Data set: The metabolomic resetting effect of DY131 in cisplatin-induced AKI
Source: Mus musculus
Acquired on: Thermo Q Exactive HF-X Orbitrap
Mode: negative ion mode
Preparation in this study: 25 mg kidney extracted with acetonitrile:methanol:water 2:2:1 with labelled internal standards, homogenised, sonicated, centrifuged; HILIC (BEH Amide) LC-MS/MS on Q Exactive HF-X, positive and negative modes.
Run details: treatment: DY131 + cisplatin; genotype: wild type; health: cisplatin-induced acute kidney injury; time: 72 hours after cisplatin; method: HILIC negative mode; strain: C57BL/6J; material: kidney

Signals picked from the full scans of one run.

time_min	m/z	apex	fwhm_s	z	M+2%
3.47	805.605	1.0e5	5	-	-
3.47	137.034	8.0e4	6	-	-
3.47	893.618	4.3e4	4	-	-
3.48	737.537	2.6e5	6	-	-
3.48	798.575	1.3e5	6	-	-
3.50	685.530	2.3e5	5	1	-
3.50	735.522	1.7e5	5	-	-
3.50	803.590	1.2e5	5	-	-
3.50	154.036	3.1e4	8	-	-
3.51	181.050	2.2e5	5	-	-
3.51	842.549	2.0e5	4	-	-
3.51	840.535	1.0e5	4	-	-
3.53	918.614	1.1e5	4	-	-
3.53	234.975	4.6e4	25	-	-
3.54	552.309	1.6e5	3	-	-
3.54	283.987	1.4e5	5	-	-
3.54	256.013	9.3e4	7	-	-
3.54	451.089	7.3e4	15	-	-
3.54	258.073	4.9e4	10	-	-
3.54	235.973	4.5e4	10	-	-
3.56	163.060	2.5e5	5	-	-
3.56	199.037	1.6e5	5	-	-
3.56	528.309	1.3e5	3	-	-
3.56	290.070	6.5e4	5	-	-
3.56	132.867	3.9e4	5	-	-
3.56	158.909	3.3e4	7	-	-
3.56	160.039	3.1e4	4	-	-
3.57	538.351	1.4e5	4	-	-
3.57	262.092	9.8e4	9	-	-
3.57	96.959	5.9e4	5	-	-
3.57	293.176	4.5e4	22	-	-
3.57	225.168	4.1e4	23	-	-
3.57	228.124	3.6e4	6	-	-
3.57	167.034	3.6e4	5	-	-
3.59	188.092	1.8e5	5	-	-
3.59	273.007	5.6e4	5	-	-
3.59	326.197	4.2e4	7	-	-
3.60	504.310	2.4e5	11	-	-
3.60	282.251	4.4e4	6	-	-
3.60	280.236	3.9e4	22	-	-
